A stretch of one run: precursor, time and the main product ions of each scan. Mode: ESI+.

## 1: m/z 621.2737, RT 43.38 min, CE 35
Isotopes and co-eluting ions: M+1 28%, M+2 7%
561.2920:999;
593.2830:294;
562.2602:203;
589.2578:104;
594.3582:61;
533.2764:51;
487.3022:25;
590.2523:24;
529.1864:24

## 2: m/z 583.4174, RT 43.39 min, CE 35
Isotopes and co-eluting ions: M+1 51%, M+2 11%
491.3405:999;
425.2792:103;
565.5153:82;
221.1691:81;
399.3438:61;
385.2819:51;
377.2883:44;
477.3099:35;
287.2712:30;
197.1378:27;
209.2123:27;
247.1714:26;
261.2235:25;
375.2408:25;
364.3762:25;
201.2394:20

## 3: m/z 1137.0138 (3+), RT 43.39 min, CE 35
1079.6306:999;
1444.5360:970;
1286.9915:636;
1445.5350:414;
1212.7096:413;
1109.7107:202;
1000.3164:167;
1119.7535:165;
1509.8046:164;
1462.8527:157;
1107.2738:152;
1091.6689:151;
1412.2458:132;
1041.2391:123;
1105.0936:119;
1561.0253:116;
487.1125:112;
1551.5387:107;
1006.6520:99;
820.2264:97;
1185.2566:97;
1468.1913:95

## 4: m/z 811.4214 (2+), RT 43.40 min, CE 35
736.6030:999;
680.0975:513;
737.4893:223;
1164.5236:153;
788.5887:123;
666.0447:114;
1165.5781:103;
681.0176:97;
723.1061:95;
787.8154:87;
1065.5713:78;
722.3587:73;
801.7460:71;
1221.5551:54;
793.0904:54;
794.0245:54;
1222.5127:50;
1066.4525:37;
727.6281:37;
994.5190:36;
667.1423:34;
1166.6237:30

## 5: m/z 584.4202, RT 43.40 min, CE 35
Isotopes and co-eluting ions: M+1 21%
491.3239:999;
492.3365:304;
565.3704:207;
221.0238:175;
425.3176:102;
566.4213:86;
477.3650:60;
399.3101:59;
377.2206:54;
364.2936:41;
209.1964:41;
375.2150:38;
385.3813:37;
247.2241:31;
547.4178:30;
287.2053:29;
207.2132:27;
235.2985:26;
509.4459:25;
223.2560:24;
195.1847:24;
430.3687:23

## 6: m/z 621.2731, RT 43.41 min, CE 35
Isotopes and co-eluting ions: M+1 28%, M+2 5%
561.3193:999;
593.3251:268;
562.2733:207;
589.2262:107;
533.3493:56;
594.4029:52;
529.2170:21

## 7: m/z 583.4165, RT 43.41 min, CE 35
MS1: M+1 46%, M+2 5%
491.3552:999;
221.1733:112;
565.4767:103;
425.3933:92;
399.3303:58;
385.4328:39;
364.2914:35;
209.2376:34;
377.3313:32;
235.1991:27;
509.3795:25;
547.4726:25;
477.4272:24;
207.1712:23;
390.4012:22;
438.1206:22;
375.2173:21;
203.2604:21

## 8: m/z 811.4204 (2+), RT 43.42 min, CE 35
737.0496:999;
736.3331:797;
680.0714:679;
788.1337:272;
1164.5538:253;
722.6292:187;
665.9770:181;
1165.6033:148;
681.0176:146;
1065.5388:123;
801.7054:97;
1221.6001:97;
793.0839:76;
727.7236:65;
794.0655:65;
1066.5684:65;
1222.5503:59;
994.4001:52;
788.9414:49;
456.2931:44;
1166.7292:44;
995.4979:39

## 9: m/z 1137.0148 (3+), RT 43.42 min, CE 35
1079.7164:999;
1008.7988:554;
1040.4573:486;
1091.7805:469;
1109.7122:393;
1444.4508:233;
848.3130:213;
1191.3076:199;
1117.3353:193;
966.8789:184;
796.3018:183;
1042.3265:170;
877.6427:166;
894.7483:160;
1090.5137:156;
1031.5283:156;
994.3481:140;
1119.6721:132;
1000.8390:120;
1278.1498:119;
1446.2592:110;
658.1568:108

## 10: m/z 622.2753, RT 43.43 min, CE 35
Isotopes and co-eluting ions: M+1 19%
561.2633:999;
562.2603:410;
593.3590:285;
594.3649:114;
589.2687:107;
533.3459:46;
590.2571:43;
563.2833:26;
529.2117:24

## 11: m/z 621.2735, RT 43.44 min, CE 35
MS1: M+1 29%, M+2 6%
561.3174:999;
593.3259:277;
562.3572:204;
589.2838:94;
594.3875:57;
533.3171:49;
529.1846:28

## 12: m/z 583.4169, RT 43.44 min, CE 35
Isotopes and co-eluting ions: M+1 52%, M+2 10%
491.3565:999;
565.3286:129;
221.2151:128;
425.3616:107;
399.2668:57;
385.3032:47;
477.3857:36;
275.1937:27;
377.2776:26;
235.2832:25;
209.2286:21

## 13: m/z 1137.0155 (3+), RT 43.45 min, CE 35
1445.0591:999;
1462.6429:828;
1079.5254:826;
1286.9154:675;
1444.4227:370;
1040.8728:362;
1509.9672:335;
1119.7238:289;
1121.3474:283;
1463.4564:244;
1054.3015:240;
866.6687:230;
1007.1667:228;
783.5974:226;
1031.7020:219;
998.0706:210;
1102.1304:195;
469.2794:193;
1091.1116:186;
1121.9617:177;
1008.5366:164;
1367.9977:156

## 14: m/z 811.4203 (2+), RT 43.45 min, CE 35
736.3033:999;
737.0295:986;
680.1025:853;
1164.5865:324;
722.6093:225;
666.1346:196;
787.8618:195;
788.5707:181;
1165.5637:165;
681.0767:140;
1065.5316:130;
801.7745:118;
1221.6302:117;
793.2114:91;
723.4940:73;
737.9656:72;
994.3986:71;
1066.5223:63;
794.0884:57;
727.7283:56;
1222.7179:54;
1166.6189:46

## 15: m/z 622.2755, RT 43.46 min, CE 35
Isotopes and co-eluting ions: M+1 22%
561.3084:999;
562.3314:721;
593.3335:273;
594.3300:215;
589.2673:97;
590.2703:83;
563.3295:66;
533.3437:44;
534.3679:32;
529.1329:28;
595.3330:26;
487.2231:21

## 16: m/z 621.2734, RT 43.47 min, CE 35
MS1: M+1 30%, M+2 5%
561.2977:999;
593.2737:244;
562.2770:182;
589.2252:103;
594.2962:59;
533.3286:45;
529.1993:26;
487.2342:21

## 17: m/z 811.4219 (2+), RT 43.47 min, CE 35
736.5646:999;
680.0783:486;
788.1378:200;
1164.5574:189;
737.5017:175;
722.6152:145;
666.0781:121;
1165.5298:103;
680.9926:95;
793.1230:76;
1065.4686:69;
1221.5109:62;
1222.5179:45;
994.4604:42;
1066.5471:41;
727.6665:41;
802.1299:39;
1166.5822:38;
723.4566:37;
793.8875:35;
789.0265:33;
308.1893:31

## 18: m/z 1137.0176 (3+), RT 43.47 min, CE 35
1079.6775:999;
1119.8286:217;
1183.4871:185;
1444.3749:170;
1443.7228:141;
905.4769:141;
891.8895:133;
1078.6307:110;
470.4269:105;
1023.6748:94;
1500.6567:93;
657.3013:87;
910.7368:71;
1051.9775:69;
1009.3031:69;
1111.0569:65;
1462.4851:57;
1109.7975:53;
713.5143:49;
1453.5045:49;
709.5359:49;
1294.6534:48

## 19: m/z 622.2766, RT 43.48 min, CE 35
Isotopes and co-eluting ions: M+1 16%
561.2629:999;
562.2844:573;
593.3172:280;
594.3359:149;
589.2755:95;
590.2433:64;
563.3994:56;
533.3250:42;
534.3911:26;
529.2133:24;
487.2692:20

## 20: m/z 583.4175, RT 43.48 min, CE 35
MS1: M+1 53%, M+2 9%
491.2907:999;
565.4189:142;
221.2166:117;
425.4109:90;
399.3560:80;
477.4567:46;
385.2914:39;
377.3079:38;
375.2199:36;
209.2467:26;
261.2752:24;
285.2783:22;
203.1252:22;
364.1913:21;
283.3480:20;
207.2647:20

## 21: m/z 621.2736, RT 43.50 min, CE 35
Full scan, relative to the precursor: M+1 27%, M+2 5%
561.3026:999;
593.2748:280;
562.2386:185;
589.2670:95;
594.3337:59;
533.2652:45;
487.2068:23;
590.2863:21

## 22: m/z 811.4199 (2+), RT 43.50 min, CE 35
736.3593:999;
737.0567:933;
680.0870:758;
788.1014:316;
1164.5703:293;
666.0664:211;
722.6689:199;
680.9932:185;
1165.5461:163;
1221.5642:142;
1065.4891:127;
793.2653:120;
801.7104:115;
1066.4880:86;
1222.6709:73;
994.3984:72;
788.9672:67;
728.2101:66;
794.1359:58;
1166.5358:53;
723.5289:48;
308.2487:45

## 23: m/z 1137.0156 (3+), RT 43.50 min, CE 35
1444.1617:999;
1079.6654:972;
1444.8250:846;
1119.7046:669;
1462.0862:356;
1412.3934:347;
1023.6439:240;
1120.6917:236;
985.3811:223;
998.1084:219;
1055.2971:214;
1367.9384:212;
1094.0616:200;
1080.6230:176;
1034.8846:176;
1033.5981:176;
1303.3079:169;
1453.5109:165;
1369.0249:154;
1040.6226:146;
1076.9904:143;
1463.0538:128

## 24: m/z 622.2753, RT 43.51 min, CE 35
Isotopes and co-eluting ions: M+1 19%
561.3188:999;
562.2978:472;
593.3002:248;
594.3300:125;
589.2625:104;
590.2463:58;
563.3008:50;
533.3211:37;
529.2491:28;
534.3007:22

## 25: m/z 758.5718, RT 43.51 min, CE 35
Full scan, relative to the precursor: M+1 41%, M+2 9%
502.4845:999;
496.1872:500;
740.2039:388;
603.6043:262;
478.5344:242;
714.1689:202;
428.1981:135;
573.0443:130;
625.3696:120;
584.5208:103;
443.9644:99;
426.7156:97;
710.2214:80;
733.0898:79;
601.5768:77;
568.9863:74;
454.6838:73;
741.7767:61;
575.5930:60;
442.8214:58;
261.1404:45;
517.7172:45

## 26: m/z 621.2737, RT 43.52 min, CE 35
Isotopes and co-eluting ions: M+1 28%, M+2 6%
561.3154:999;
593.2776:298;
562.2528:212;
589.2089:97;
594.3566:73;
533.2637:49;
529.2156:26;
590.2900:26

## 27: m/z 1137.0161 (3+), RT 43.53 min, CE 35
1119.6481:999;
1079.6536:939;
1444.6644:734;
1286.9729:428;
1443.9332:315;
1463.0134:209;
1109.2672:193;
1510.4905:175;
741.8505:158;
1120.6376:155;
1001.0055:122;
802.3186:116;
1473.1915:113;
1518.8021:105;
1093.7258:103;
891.2397:99;
1368.6466:99;
966.7670:92;
338.3514:90;
1023.8081:89;
1286.1116:85;
1051.6006:85

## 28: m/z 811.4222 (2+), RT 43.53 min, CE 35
736.5883:999;
680.1373:485;
737.5949:208;
788.1863:155;
722.7079:132;
1164.5620:131;
666.0762:116;
1165.5686:95;
681.0492:83;
793.1405:80;
1065.5468:80;
801.7314:76;
1221.6359:63;
789.1039:44;
1066.5033:42;
994.3895:39;
794.0681:39;
723.6295:33;
1222.5663:32;
728.5054:31;
667.0130:30;
727.6871:27

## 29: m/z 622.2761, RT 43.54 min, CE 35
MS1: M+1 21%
561.2750:999;
562.2620:482;
593.2871:275;
594.3415:133;
589.2543:106;
590.2193:45;
533.3209:45;
563.2827:32;
529.2735:25;
534.2545:22;
487.3155:22

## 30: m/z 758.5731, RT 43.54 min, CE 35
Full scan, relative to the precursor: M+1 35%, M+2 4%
502.3718:999;
478.1875:522;
496.3845:512;
558.8698:492;
740.5043:253;
281.0128:197;
520.1719:174;
586.4510:171;
500.4241:169;
442.1857:162;
561.1282:119;
721.9996:100;
715.7902:93;
667.9637:88;
519.5031:86;
369.1591:85;
561.9632:83;
557.4318:81;
490.0750:74;
362.3730:73;
426.2929:71;
458.2834:67

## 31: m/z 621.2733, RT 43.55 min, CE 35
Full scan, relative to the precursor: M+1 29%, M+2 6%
561.2916:999;
593.2973:299;
562.2497:190;
589.2377:106;
594.2906:59;
533.2783:36;
529.2346:21;
487.2621:21

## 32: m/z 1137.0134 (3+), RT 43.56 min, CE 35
1444.6073:999;
1079.6089:817;
1462.4230:355;
1119.5737:263;
1287.0408:252;
1368.4127:229;
1443.9384:195;
487.1270:183;
1081.2505:154;
1110.9077:131;
1213.5978:125;
998.1912:112;
1024.1406:81;
1812.6449:78;
1004.9847:78;
1411.8512:73;
1569.9818:73;
1510.1245:72;
1001.1052:69;
1040.7092:68;
656.9343:61;
597.3176:57

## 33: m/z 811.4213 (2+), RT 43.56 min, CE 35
736.6072:999;
680.5121:288;
679.8210:280;
737.5026:224;
788.1371:179;
1164.5083:155;
666.0432:112;
1165.5471:98;
722.4689:82;
723.1122:67;
1221.5881:67;
793.2015:66;
1065.4697:64;
802.0566:57;
1222.6121:51;
1066.4858:43;
1166.5123:42;
789.1199:41;
666.9259:34;
994.4489:31;
727.5818:30;
793.9536:27

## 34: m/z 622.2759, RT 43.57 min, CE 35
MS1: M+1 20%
561.2851:999;
562.2476:462;
593.3020:279;
594.3210:134;
589.2799:110;
590.2551:44;
533.3539:42;
563.2595:35;
529.3500:24

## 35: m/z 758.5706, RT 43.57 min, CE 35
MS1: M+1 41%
502.3745:999;
496.3981:687;
478.3688:667;
740.4995:364;
676.9526:299;
573.1201:236;
517.8922:217;
575.0779:164;
515.9321:163;
591.0159:158;
281.3061:132;
735.2971:125;
501.1632:123;
429.1494:105;
285.1087:100;
631.4272:98;
738.8286:96;
442.9758:92;
736.3848:82;
422.3518:77;
596.4653:76;
592.3862:75

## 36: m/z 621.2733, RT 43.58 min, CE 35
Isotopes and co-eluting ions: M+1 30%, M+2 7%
561.2607:999;
593.3485:302;
562.3582:192;
589.1954:112;
594.3806:52;
533.3041:48;
529.1228:21

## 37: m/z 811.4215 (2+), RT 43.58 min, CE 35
736.5775:999;
680.1095:499;
788.1319:219;
737.4821:182;
1164.5162:161;
722.6804:161;
666.0841:135;
680.9998:111;
1165.5498:108;
1065.4998:90;
1221.5874:63;
801.7252:56;
793.6843:54;
727.6857:48;
789.1325:45;
994.5113:45;
1222.5557:41;
1066.5386:41;
792.9299:40;
728.4729:29;
1166.6646:28;
308.2438:26

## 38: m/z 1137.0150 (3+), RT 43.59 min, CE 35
1444.6421:999;
1079.6904:883;
1462.8671:480;
1119.3738:389;
1120.0869:344;
1461.9141:318;
1040.9768:288;
1368.1073:235;
1078.4336:177;
820.3279:171;
1054.5441:160;
1501.1188:144;
1213.3779:142;
803.4257:139;
1051.7175:121;
1117.3699:119;
999.4427:114;
1105.1569:113;
1122.0842:112;
870.6453:110;
1519.7457:108;
965.1903:93

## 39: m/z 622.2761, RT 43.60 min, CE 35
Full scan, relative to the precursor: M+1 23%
561.2771:999;
562.2748:419;
593.2642:263;
594.2822:122;
589.2798:120;
590.2619:45;
533.3257:39;
563.3483:34;
529.2079:22;
534.3461:21

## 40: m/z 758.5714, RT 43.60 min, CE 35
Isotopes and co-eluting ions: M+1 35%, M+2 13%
502.3182:999;
496.4756:742;
478.5422:608;
520.3013:320;
646.5082:267;
740.3053:249;
573.3970:243;
561.1649:219;
661.9739:201;
489.2486:161;
638.4680:159;
391.6520:155;
333.3872:134;
697.0945:128;
730.4568:116;
742.1106:106;
726.1837:106;
705.7741:104;
494.4019:101;
500.2097:100;
585.4348:94;
426.8212:91

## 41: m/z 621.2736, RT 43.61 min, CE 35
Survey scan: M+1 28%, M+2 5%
561.2692:999;
593.2645:272;
562.2712:193;
589.2938:100;
594.3467:50;
533.2681:47;
529.1650:20

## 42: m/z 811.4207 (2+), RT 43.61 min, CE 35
736.5795:999;
680.1297:487;
737.4949:223;
788.1082:203;
1164.5691:177;
722.6367:142;
666.1065:135;
1165.5515:114;
681.1080:101;
793.6374:83;
789.1882:77;
1065.5140:75;
801.7412:63;
1221.6248:62;
1222.5134:55;
1066.4985:47;
994.4455:44;
792.7724:43;
1166.5229:40;
727.8502:35;
308.2271:27;
456.2623:23

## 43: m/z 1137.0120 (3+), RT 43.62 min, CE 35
1079.7819:999;
1462.4625:320;
1075.8981:246;
1119.6680:236;
1444.3219:159;
926.5175:148;
1286.7944:131;
1107.1871:126;
1213.2351:117;
831.3639:96;
925.3671:96;
1509.9628:87;
1109.8696:86;
1031.4075:70;
1519.4445:65;
487.4105:64;
1023.8645:62;
877.6072:54;
949.5399:51;
1092.8119:50;
934.3662:44;
476.0234:40

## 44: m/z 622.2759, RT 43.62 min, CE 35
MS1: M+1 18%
561.3007:999;
562.2624:524;
593.2684:283;
594.3030:138;
589.2842:114;
590.2876:55;
563.2591:48;
533.3229:39;
534.2623:26;
529.2510:22

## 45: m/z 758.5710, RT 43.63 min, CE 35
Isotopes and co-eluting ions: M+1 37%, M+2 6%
502.4562:999;
726.3193:455;
586.6011:318;
697.0900:298;
517.8980:271;
725.2776:267;
280.7963:250;
455.2563:240;
742.0370:204;
600.5161:194;
517.0986:180;
469.5309:166;
331.2726:162;
478.1724:154;
490.1149:153;
529.4603:145;
474.1602:143;
739.9409:137;
589.1741:133;
544.4590:124;
603.2858:116;
537.3668:111

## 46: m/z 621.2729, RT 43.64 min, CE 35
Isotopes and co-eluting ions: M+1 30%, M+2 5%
561.3170:999;
593.3350:259;
562.2734:194;
589.2552:104;
594.2549:51;
533.2951:49;
590.3380:21

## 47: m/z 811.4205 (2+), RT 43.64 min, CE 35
736.5968:999;
680.1016:459;
788.1295:208;
737.4662:185;
1164.5496:158;
722.6948:135;
1165.6193:100;
681.1207:92;
665.8372:81;
801.9959:70;
1065.4624:69;
1221.5280:64;
666.5692:63;
793.6045:60;
994.4964:43;
727.7337:42;
1222.5310:40;
789.0678:39;
1066.4832:38;
1166.5901:33;
308.2082:30;
723.5701:28

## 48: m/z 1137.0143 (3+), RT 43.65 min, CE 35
1079.6768:999;
1444.2733:809;
1445.1256:425;
1286.6926:417;
1119.8784:383;
1075.8311:343;
941.7113:240;
1031.9390:223;
1036.1293:197;
1462.1801:179;
1011.0974:170;
636.3442:159;
1453.6115:129;
1347.9464:112;
1118.5496:107;
1008.8828:107;
1109.5470:104;
1368.8912:101;
1080.9379:101;
1213.6562:99;
1184.1940:96;
667.5256:84

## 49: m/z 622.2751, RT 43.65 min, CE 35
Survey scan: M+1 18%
561.2921:999;
562.2698:450;
593.3134:267;
594.3599:124;
589.2623:105;
533.3135:44;
590.2805:43;
563.3439:31;
534.3737:28;
529.2660:24

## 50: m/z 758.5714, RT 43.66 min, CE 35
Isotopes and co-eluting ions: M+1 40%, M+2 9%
496.4761:999;
478.4983:878;
502.3425:559;
742.0706:288;
518.1318:281;
528.5497:203;
487.1236:191;
740.5527:171;
521.7985:163;
433.5089:122;
723.4187:113;
466.4631:113;
712.9144:100;
325.0256:96;
573.3834:94;
585.1605:81;
474.4794:81;
612.7916:80;
444.0602:77;
512.9133:75;
471.5494:74;
429.0427:74

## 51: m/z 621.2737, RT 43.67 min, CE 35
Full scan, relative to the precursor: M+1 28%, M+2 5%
561.3032:999;
593.2797:257;
562.2441:218;
589.2650:113;
594.3682:58;
533.3333:52;
590.2018:23

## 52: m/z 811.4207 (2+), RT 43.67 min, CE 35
736.3340:999;
737.2123:955;
680.1086:819;
788.1478:306;
1164.5298:259;
666.0568:210;
680.9465:176;
722.6895:171;
1165.5511:151;
1065.5024:119;
1221.6116:116;
728.0391:93;
793.2587:93;
801.7465:91;
1066.4569:83;
794.0703:75;
789.0391:59;
667.1029:55;
1222.6071:49;
1166.5887:47;
994.4558:47;
723.5688:44

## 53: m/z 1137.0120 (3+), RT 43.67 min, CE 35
1079.5745:999;
1040.4983:389;
1119.5032:314;
1509.6790:211;
1118.6270:153;
1109.7317:150;
1008.5864:135;
1034.5662:130;
1184.9724:124;
793.6440:123;
1453.4366:114;
1076.7673:106;
1444.2733:100;
1078.7909:98;
1006.4778:79;
1033.2900:79;
638.1882:76;
592.5710:75;
1462.3778:70;
951.3229:69;
798.4153:65;
606.1887:64

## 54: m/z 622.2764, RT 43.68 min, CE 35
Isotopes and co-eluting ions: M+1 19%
561.2812:999;
562.2683:409;
593.3611:283;
594.3779:112;
589.2137:103;
590.2250:43;
533.2943:42;
563.2844:30;
529.2116:23;
487.3134:21

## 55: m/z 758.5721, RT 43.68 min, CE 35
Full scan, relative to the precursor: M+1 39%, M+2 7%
502.2304:999;
740.3156:826;
496.4324:759;
281.2178:537;
712.3482:523;
516.1370:484;
518.0475:381;
656.0573:357;
502.9876:348;
441.8408:275;
560.5068:267;
736.6165:248;
324.3150:224;
368.0587:214;
478.3908:213;
727.8015:204;
586.5182:195;
444.1191:185;
680.9488:170;
497.0973:167;
627.4324:161;
361.3121:161

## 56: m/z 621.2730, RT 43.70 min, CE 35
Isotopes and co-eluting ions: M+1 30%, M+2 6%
561.3189:999;
593.3410:289;
562.3737:212;
589.1975:104;
594.4014:63;
533.3741:39;
529.2544:25;
487.2475:22

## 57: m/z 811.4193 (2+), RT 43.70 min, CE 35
736.3329:999;
737.0590:909;
679.8801:582;
680.5534:464;
788.1356:261;
1164.5363:255;
666.0745:194;
722.6659:193;
1165.5941:147;
801.7132:123;
793.1893:106;
1221.6089:105;
1065.5105:105;
728.0781:93;
994.4622:70;
788.9948:65;
1066.4990:61;
737.9396:59;
1222.6520:58;
723.4894:56;
1166.5985:50;
456.2893:44

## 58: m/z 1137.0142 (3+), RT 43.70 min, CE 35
1079.6794:999;
1444.4655:604;
1462.7714:597;
1007.1011:250;
1035.2609:237;
1518.8895:167;
1091.3967:142;
1119.9153:128;
1431.6034:120;
1509.9314:118;
1368.2991:118;
1116.9480:116;
1106.9639:113;
1120.5688:113;
749.6688:112;
1044.3762:111;
1055.2617:109;
1277.9753:105;
469.0738:104;
374.6869:103;
1520.4830:99;
774.3579:96

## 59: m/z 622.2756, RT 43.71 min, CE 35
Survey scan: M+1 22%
561.2911:999;
562.2706:577;
593.3275:275;
594.3520:178;
589.2197:100;
563.3616:62;
590.2500:57;
533.2841:46;
534.3701:25;
529.2024:24

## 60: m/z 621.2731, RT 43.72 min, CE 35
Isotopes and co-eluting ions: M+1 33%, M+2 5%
561.2929:999;
593.3199:285;
562.3681:186;
589.2578:95;
594.3257:53;
533.3245:51;
529.2134:22;
487.1617:21

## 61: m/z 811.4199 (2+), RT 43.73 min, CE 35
736.5920:999;
680.0765:532;
737.4992:200;
1164.5291:161;
788.7021:143;
787.8347:134;
666.0742:132;
722.5963:123;
681.0078:109;
1165.5929:105;
793.1890:78;
1065.4814:76;
801.7568:75;
1221.5789:63;
1222.6124:52;
1066.4758:47;
1166.6188:43;
727.6689:38;
793.9160:34;
723.4685:30;
308.1927:28;
994.4897:26

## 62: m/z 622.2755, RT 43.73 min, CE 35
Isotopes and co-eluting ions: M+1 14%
561.3138:999;
562.2929:495;
593.3122:270;
594.3502:149;
589.2722:114;
590.2447:51;
563.2920:47;
533.3460:42;
534.3184:28;
529.2028:23

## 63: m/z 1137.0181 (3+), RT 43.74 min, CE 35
1079.7487:999;
1444.3181:498;
1119.3843:442;
1031.6033:364;
1286.2349:158;
797.5748:146;
1065.9390:128;
1005.7620:99;
962.7668:95;
894.1885:93;
1008.7971:82;
965.7335:73;
1109.4786:72;
1670.3014:71;
858.5863:68;
399.4348:68;
1213.2747:68;
1120.1035:66;
968.3236:62;
1090.5275:57;
1464.2557:50;
1025.8739:41

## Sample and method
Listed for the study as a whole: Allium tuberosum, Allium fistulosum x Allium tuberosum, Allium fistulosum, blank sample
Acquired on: LTQ-FT (Thermo Fisher Scientific)
Sample: cultivar: Kinumidori; organism: Allium tuberosum; tissue: leaf
Study: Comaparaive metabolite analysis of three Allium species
